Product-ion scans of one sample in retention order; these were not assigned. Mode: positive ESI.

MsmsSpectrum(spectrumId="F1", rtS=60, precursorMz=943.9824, moz=[759.478,848.672,749.893,183.098,157.084,788.833,796.177,900.799,821.790,866.905,662.789,715.935,808.281,842.702,864.661,534.927,764.860], ab=[1.00,0.94,0.83,0.72,0.67,0.67,0.67,0.67,0.64,0.58,0.56,0.56,0.50,0.44,0.42,0.39,0.22])

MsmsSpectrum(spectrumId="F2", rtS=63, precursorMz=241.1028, moz=[241.106,137.961,157.012,189.036,202.005,204.022,230.926,165.083], ab=[1.00,0.29,0.29,0.29,0.24,0.24,0.22,0.16])

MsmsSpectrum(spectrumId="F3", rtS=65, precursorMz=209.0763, moz=[209.078,149.123,109.068,115.078,204.939,202.044], ab=[1.00,0.22,0.20,0.15,0.14,0.11])

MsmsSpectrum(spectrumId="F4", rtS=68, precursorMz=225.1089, moz=[225.110,169.110,188.970,186.030,221.002,123.019,174.952,141.967,159.970,206.074], ab=[1.00,0.23,0.21,0.18,0.17,0.16,0.15,0.15,0.10,0.09])

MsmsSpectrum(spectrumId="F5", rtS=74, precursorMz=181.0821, moz=[159.969,95.084,147.078,160.046,123.048,141.949,148.972,97.968,162.999,113.966], ab=[1.00,0.29,0.23,0.23,0.23,0.21,0.17,0.17,0.16,0.11])

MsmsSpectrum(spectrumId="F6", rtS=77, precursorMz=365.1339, moz=[365.133,245.868,237.033,251.998,140.986,204.088,115.110,233.170,303.041,167.075,180.084,266.851,303.096,349.137,280.876,363.170,315.229,363.310], ab=[1.00,0.18,0.17,0.16,0.15,0.13,0.11,0.11,0.11,0.10,0.10,0.10,0.10,0.10,0.09,0.09,0.07,0.07])

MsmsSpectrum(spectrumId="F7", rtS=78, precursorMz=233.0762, moz=[233.075,97.064,105.036,211.057,217.106,185.930,215.132,186.009,197.076,215.097,218.181,186.958], ab=[1.00,0.16,0.16,0.15,0.13,0.12,0.12,0.11,0.10,0.10,0.10,0.09])

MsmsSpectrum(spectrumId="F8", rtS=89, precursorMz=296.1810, moz=[183.099,181.914,274.075,184.102,261.922,266.952], ab=[1.00,0.35,0.32,0.23,0.21,0.14])

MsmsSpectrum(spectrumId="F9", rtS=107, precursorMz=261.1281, moz=[261.130,230.877,146.036,209.085,201.043,207.091,199.029,243.090,233.042,196.088,217.076], ab=[1.00,0.18,0.17,0.16,0.15,0.15,0.14,0.13,0.13,0.11,0.10])

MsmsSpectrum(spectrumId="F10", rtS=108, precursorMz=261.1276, moz=[261.131,225.160,243.071,245.069,137.134,113.059,116.959,176.931,250.860,245.096,244.919,208.136,233.070,237.118,241.066,217.073,189.104,234.037,227.056], ab=[1.00,0.13,0.12,0.10,0.10,0.09,0.08,0.08,0.08,0.07,0.07,0.06,0.06,0.06,0.06,0.06,0.05,0.04,0.03])

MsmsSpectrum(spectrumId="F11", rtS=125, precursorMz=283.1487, moz=[283.151,265.144,222.013,241.116,109.062,241.082,251.063,193.085,206.885,223.097,236.065,196.065,149.133,151.104,266.148,279.040,123.039,208.104,263.901,193.107,237.100,183.025,265.869,271.087,145.068,220.029], ab=[1.00,0.26,0.21,0.19,0.18,0.18,0.17,0.15,0.15,0.15,0.15,0.15,0.14,0.14,0.14,0.14,0.13,0.13,0.13,0.13,0.13,0.11,0.11,0.09,0.09,0.07])

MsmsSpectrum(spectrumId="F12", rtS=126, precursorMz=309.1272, moz=[309.130,228.038,286.052,275.078,224.766,291.131,277.147,281.063,293.108,307.132,239.144], ab=[1.00,0.14,0.11,0.10,0.10,0.10,0.09,0.08,0.07,0.07,0.06])

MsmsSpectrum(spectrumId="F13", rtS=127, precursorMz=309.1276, moz=[309.131,290.089,193.049,113.060,196.119,250.089,97.026,216.188,245.032,277.091,292.076,206.124,235.084,245.996,307.073,268.970,246.974,306.905], ab=[1.00,0.31,0.18,0.17,0.17,0.17,0.16,0.15,0.15,0.13,0.11,0.11,0.11,0.11,0.11,0.09,0.09,0.08])

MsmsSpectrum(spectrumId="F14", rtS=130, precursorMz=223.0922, moz=[223.094,183.089,184.063,170.997,159.967,205.027,204.985,183.057,194.993], ab=[1.00,0.20,0.18,0.17,0.16,0.15,0.14,0.09,0.09])

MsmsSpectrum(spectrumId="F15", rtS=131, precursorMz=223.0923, moz=[223.094,190.113,190.993,202.056,159.968,185.077,177.979,203.079,113.989,101.053,193.949,98.974,211.057,192.170,183.057,169.123,216.965,205.096], ab=[1.00,0.23,0.23,0.23,0.22,0.22,0.21,0.21,0.19,0.17,0.17,0.16,0.16,0.14,0.13,0.12,0.12,0.09])

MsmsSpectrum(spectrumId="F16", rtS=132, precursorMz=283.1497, moz=[283.152,161.000,134.993,150.066,247.050,169.081,275.095,220.097,237.024,271.120,151.144,253.080,219.132,224.047,137.062,266.132,228.887,277.041,263.895,280.072], ab=[1.00,0.36,0.32,0.29,0.27,0.26,0.25,0.24,0.24,0.24,0.23,0.21,0.19,0.18,0.16,0.16,0.15,0.15,0.12,0.12])

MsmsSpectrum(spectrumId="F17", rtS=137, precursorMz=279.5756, moz=[259.064,268.068,185.081,153.056,277.077,207.063,191.023,81.035,241.026,151.080,170.111,166.072,276.031,179.070,194.999,134.997,251.072,258.008,98.974,125.057,232.053,244.063,263.066,269.005,128.985,154.061,161.010,224.050,212.991,255.019,110.977,127.034,140.987,188.008,200.034,263.094], ab=[1.00,0.71,0.62,0.41,0.36,0.35,0.33,0.31,0.31,0.29,0.29,0.27,0.27,0.26,0.26,0.25,0.25,0.25,0.24,0.24,0.24,0.24,0.24,0.24,0.23,0.23,0.23,0.23,0.22,0.22,0.21,0.21,0.21,0.21,0.21,0.21])

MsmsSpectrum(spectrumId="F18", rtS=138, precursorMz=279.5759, moz=[268.071,277.080,185.079,259.067,183.065,179.072,202.059,277.060,155.027,277.011,203.023,271.818,232.069,236.050,193.024,260.050,178.066,269.079,169.047,224.062,225.023,219.002,170.043,125.992,141.052,145.032,260.075,163.040,235.090,275.032,161.007,179.024,187.099,235.069,247.012,263.058], ab=[1.00,0.95,0.90,0.73,0.41,0.36,0.35,0.33,0.33,0.33,0.28,0.28,0.27,0.27,0.25,0.25,0.24,0.24,0.24,0.24,0.24,0.23,0.22,0.21,0.21,0.21,0.21,0.21,0.21,0.21,0.20,0.20,0.20,0.20,0.20,0.20])

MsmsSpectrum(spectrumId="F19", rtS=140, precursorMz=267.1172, moz=[267.119,179.061,167.069,101.059,249.044,173.958], ab=[1.00,0.32,0.22,0.20,0.19,0.11])

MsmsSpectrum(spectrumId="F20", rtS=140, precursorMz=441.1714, moz=[441.175,241.141,431.789,364.088,274.075,421.101,190.951,191.092,283.092,96.015,232.025,430.123,179.030,319.984,265.100,124.990,146.991,254.069,273.034,283.203,330.887,191.020,202.030,214.070,271.050,307.065,369.083,418.115,231.064,283.145,293.193,328.966,252.124,381.696,249.088,261.001], ab=[1.00,0.17,0.15,0.14,0.13,0.13,0.12,0.12,0.12,0.12,0.12,0.12,0.12,0.12,0.11,0.10,0.10,0.10,0.10,0.10,0.10,0.10,0.10,0.09,0.09,0.09,0.09,0.09,0.09,0.09,0.09,0.09,0.09,0.09,0.08,0.08])

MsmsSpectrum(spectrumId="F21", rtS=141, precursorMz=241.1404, moz=[241.138,153.094,223.097,127.072,178.050,224.957,135.113,223.145,181.119,220.109,181.076,201.038,207.143,224.035,195.057,95.047,198.911], ab=[1.00,0.22,0.22,0.19,0.19,0.15,0.15,0.14,0.14,0.13,0.12,0.12,0.12,0.10,0.09,0.09,0.09])

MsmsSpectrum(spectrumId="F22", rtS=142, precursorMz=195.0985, moz=[195.097,176.978,160.992,151.033,178.979,165.050,158.967,167.069,158.926], ab=[1.00,0.95,0.64,0.58,0.45,0.44,0.42,0.40,0.31])

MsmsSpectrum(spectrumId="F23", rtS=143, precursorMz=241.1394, moz=[241.140,125.088,172.090,155.061,234.980,174.963,131.101,181.060,161.103,177.055,133.061,101.093,163.063,225.121,221.060,95.045,97.026,163.104,199.010,208.990,109.028,147.080], ab=[1.00,0.18,0.17,0.15,0.15,0.14,0.13,0.13,0.12,0.12,0.11,0.11,0.11,0.11,0.10,0.09,0.09,0.09,0.09,0.09,0.07,0.03])

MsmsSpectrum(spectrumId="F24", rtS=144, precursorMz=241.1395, moz=[241.140,195.990,184.029,232.083,223.139,85.029,195.038,83.051,178.093,213.090,189.162,195.135,213.043,109.064,111.080,165.091,185.035,109.097,139.039,139.072,205.125,207.100,163.109,197.118,225.149], ab=[1.00,0.28,0.24,0.24,0.22,0.22,0.21,0.17,0.17,0.17,0.16,0.16,0.16,0.16,0.16,0.16,0.16,0.15,0.14,0.14,0.14,0.13,0.12,0.11,0.10])

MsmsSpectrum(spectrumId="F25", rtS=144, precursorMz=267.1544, moz=[153.104,229.074,201.097,195.044,191.100,174.902,183.084,223.089,251.094,169.122,209.114,249.107,123.041,222.138], ab=[1.00,0.84,0.82,0.76,0.71,0.68,0.68,0.61,0.58,0.55,0.55,0.53,0.39,0.34])

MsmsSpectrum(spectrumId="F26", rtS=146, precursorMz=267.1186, moz=[249.161,191.996,204.991,214.917,249.101,221.148,221.115,251.120,223.092,177.053], ab=[1.00,0.97,0.94,0.91,0.82,0.74,0.71,0.65,0.59,0.44])

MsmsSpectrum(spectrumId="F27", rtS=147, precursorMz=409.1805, moz=[409.187,209.079,407.185,251.057,223.101,284.086,211.092,278.159,247.159,300.140,396.979,308.061,259.055,268.072,265.100,285.030,245.075,285.064,407.053,241.104,269.087,286.040,390.167,209.112,244.973,222.088,177.114,184.077,344.383], ab=[1.00,0.14,0.11,0.10,0.10,0.08,0.08,0.08,0.07,0.07,0.07,0.07,0.07,0.07,0.06,0.06,0.06,0.06,0.06,0.06,0.06,0.06,0.06,0.05,0.05,0.05,0.04,0.04,0.04])

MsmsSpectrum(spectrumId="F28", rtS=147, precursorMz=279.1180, moz=[279.120,157.007,243.121,109.014,207.063,123.081,182.056,261.127,205.088,227.035,231.050,251.079,240.066,261.056,237.089,207.132,260.940,218.929], ab=[1.00,0.27,0.23,0.22,0.22,0.20,0.20,0.19,0.18,0.18,0.18,0.17,0.16,0.15,0.14,0.13,0.13,0.10])

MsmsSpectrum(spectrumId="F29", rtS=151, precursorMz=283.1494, moz=[283.151,98.975,163.068,265.141,182.083,158.019,266.144,236.139,251.083,242.079,227.065,267.176,191.106,219.150,265.111,143.058,191.062,189.090,248.140,182.110,210.195,265.223,281.131,183.097,200.085,264.167,177.098,258.956,261.043,192.081,225.107,276.073,139.077,151.043,169.078,247.090], ab=[1.00,0.20,0.14,0.13,0.12,0.11,0.11,0.11,0.10,0.10,0.09,0.09,0.09,0.09,0.09,0.08,0.08,0.08,0.08,0.07,0.07,0.07,0.07,0.07,0.07,0.07,0.07,0.07,0.06,0.06,0.06,0.06,0.06,0.06,0.05,0.05])

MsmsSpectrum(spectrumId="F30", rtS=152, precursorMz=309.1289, moz=[309.129,307.156,192.093,185.046,224.987,225.116,298.098,131.076,302.202,249.028,262.983,273.140,116.005,176.137,307.037,181.047,275.087,206.121,270.959,201.007,261.072,282.875,227.182,295.068,289.132,241.060,272.087,300.719,180.118,202.997,253.866,255.070,239.042,305.298], ab=[1.00,0.23,0.20,0.18,0.18,0.16,0.16,0.15,0.14,0.14,0.14,0.14,0.13,0.13,0.13,0.13,0.12,0.11,0.11,0.11,0.11,0.10,0.10,0.10,0.09,0.09,0.09,0.09,0.08,0.08,0.08,0.07,0.07,0.05])

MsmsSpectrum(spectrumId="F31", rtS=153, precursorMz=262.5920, moz=[251.087,260.086,236.081,206.067,98.975,158.997,229.131,182.052,242.165,137.060,152.980,176.118,199.066,201.060,201.007,237.040,242.081,198.990,209.073,227.078,195.001,219.024,108.090,166.106,179.053,133.065,161.022,176.060,176.081,181.098,199.104,209.117,136.080,157.114,185.108,237.085], ab=[1.00,0.67,0.46,0.43,0.42,0.42,0.38,0.31,0.31,0.29,0.29,0.27,0.27,0.27,0.26,0.26,0.26,0.26,0.26,0.26,0.25,0.25,0.24,0.23,0.23,0.22,0.22,0.22,0.22,0.22,0.22,0.22,0.22,0.22,0.22,0.22])

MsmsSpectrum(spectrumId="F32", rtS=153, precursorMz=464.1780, moz=[265.139,283.149,193.083,267.158,456.175,108.090,403.103,264.043,464.174,321.093,266.147,313.936,227.176,145.048,291.147,417.825,339.101,245.062,249.116,165.124,239.091,291.120,351.137,403.167,85.021,290.081,127.069,196.021,316.063,268.084,219.052,415.102,199.108,205.081,201.136,223.103], ab=[1.00,0.91,0.87,0.68,0.66,0.65,0.62,0.57,0.56,0.54,0.53,0.53,0.50,0.49,0.49,0.49,0.47,0.46,0.46,0.44,0.44,0.44,0.44,0.44,0.41,0.41,0.40,0.40,0.40,0.38,0.37,0.37,0.35,0.35,0.34,0.34])

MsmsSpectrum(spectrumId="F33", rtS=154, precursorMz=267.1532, moz=[267.154,108.014,225.950,97.048,158.992,249.116,227.107,247.089,81.070,187.088,199.007,127.092,193.098,209.814,265.096,175.073,231.055,154.058,233.115,248.124,209.111,129.055,250.942,251.122,99.043,182.104,206.038,228.062,245.062,255.092,247.801], ab=[1.00,0.10,0.10,0.09,0.07,0.07,0.07,0.07,0.07,0.06,0.06,0.06,0.06,0.06,0.06,0.06,0.06,0.05,0.05,0.05,0.05,0.05,0.05,0.05,0.05,0.05,0.04,0.04,0.04,0.04,0.03])

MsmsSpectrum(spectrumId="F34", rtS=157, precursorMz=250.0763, moz=[250.074,229.056,193.061,185.108,105.066,115.037,193.090,146.019,237.027,133.102,202.076,205.053,139.016,195.032,235.053,240.093,184.050,190.121,152.065,107.933], ab=[1.00,0.58,0.55,0.50,0.47,0.47,0.45,0.42,0.41,0.39,0.39,0.39,0.38,0.38,0.35,0.35,0.33,0.32,0.29,0.18])

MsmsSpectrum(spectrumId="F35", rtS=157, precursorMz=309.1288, moz=[309.130,252.130,243.080,265.140,182.104,263.112,307.145,183.108,201.041,203.070,243.111,279.099,307.121,235.120,274.082,123.040,195.102,233.094,272.991,267.114,270.103,245.084], ab=[1.00,0.19,0.17,0.15,0.14,0.14,0.13,0.13,0.12,0.12,0.11,0.11,0.11,0.10,0.10,0.10,0.10,0.10,0.10,0.09,0.09,0.06])

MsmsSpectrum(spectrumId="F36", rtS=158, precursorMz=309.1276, moz=[309.130,307.154,165.096,123.037,239.052,290.132,293.210,152.048,300.081,154.990,160.021,197.082,213.043,233.119,245.075,307.201,177.005,220.094,248.074,269.080,238.117,286.029,291.134,247.043,259.937,277.206,264.909,307.116,243.136,298.028], ab=[1.00,0.27,0.23,0.17,0.17,0.15,0.15,0.15,0.15,0.14,0.14,0.14,0.13,0.13,0.13,0.12,0.12,0.12,0.12,0.11,0.10,0.10,0.10,0.10,0.10,0.09,0.09,0.08,0.07,0.06])

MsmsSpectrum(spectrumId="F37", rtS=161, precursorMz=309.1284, moz=[309.132,167.034,259.062,177.053,307.208,117.089,165.124,209.085,307.107,107.085,225.119,279.116,126.991,189.093,190.072,232.095,265.048,189.060,195.096,95.084,152.051,302.715,234.092,250.073,193.052,209.117,218.075,280.812,194.088,239.107,249.076,201.021,236.126,257.100,143.108,205.127], ab=[1.00,0.11,0.10,0.09,0.09,0.08,0.08,0.08,0.08,0.08,0.08,0.08,0.07,0.07,0.07,0.07,0.07,0.07,0.07,0.07,0.07,0.07,0.06,0.06,0.06,0.06,0.06,0.06,0.06,0.06,0.06,0.06,0.06,0.06,0.05,0.05])

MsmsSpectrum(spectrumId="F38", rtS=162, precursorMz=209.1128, moz=[209.114,193.121,127.076,145.097,153.092,160.053,148.040,135.159,146.051,109.062,173.061,191.143,193.084,149.062,149.096,99.065,165.022,203.977,188.975,181.010,99.020], ab=[1.00,0.45,0.29,0.27,0.27,0.26,0.26,0.24,0.23,0.22,0.22,0.22,0.19,0.18,0.18,0.16,0.16,0.15,0.13,0.12,0.11])

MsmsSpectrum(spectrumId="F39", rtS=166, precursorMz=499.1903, moz=[499.194,267.164,343.099,153.017,185.077,167.044,223.101,109.027,154.015,193.088,313.147,409.201,301.089,284.120,293.051,307.670,181.047,440.190,255.125,267.102,375.120,185.035,199.036,283.154,404.061,156.060,265.019,316.908,372.140,285.000,297.166,183.074,184.851,239.095,269.176,293.078], ab=[1.00,0.26,0.22,0.22,0.16,0.15,0.15,0.14,0.14,0.14,0.14,0.14,0.14,0.13,0.12,0.12,0.12,0.12,0.11,0.11,0.11,0.11,0.11,0.11,0.11,0.10,0.10,0.10,0.10,0.10,0.10,0.09,0.09,0.09,0.09,0.09])

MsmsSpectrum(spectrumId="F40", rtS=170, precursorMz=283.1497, moz=[283.151,265.141,202.055,151.025,127.076,155.064,280.092,112.085,274.049,239.018,219.052,247.234,97.065,203.110,263.885,121.028,99.039,124.041,183.084,96.044,137.097,183.060,219.150,261.957,266.141,267.174,101.059,142.998,184.988,247.130,263.093,159.125,167.103,238.153,113.091,135.030], ab=[1.00,0.23,0.22,0.21,0.20,0.19,0.17,0.17,0.17,0.16,0.15,0.15,0.15,0.15,0.15,0.14,0.13,0.13,0.13,0.13,0.13,0.13,0.13,0.13,0.12,0.12,0.12,0.12,0.11,0.11,0.11,0.10,0.10,0.10,0.10,0.10])

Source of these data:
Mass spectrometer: maXis
Method: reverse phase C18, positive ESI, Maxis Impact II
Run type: blank
Project: Lululemon clothes study
Repository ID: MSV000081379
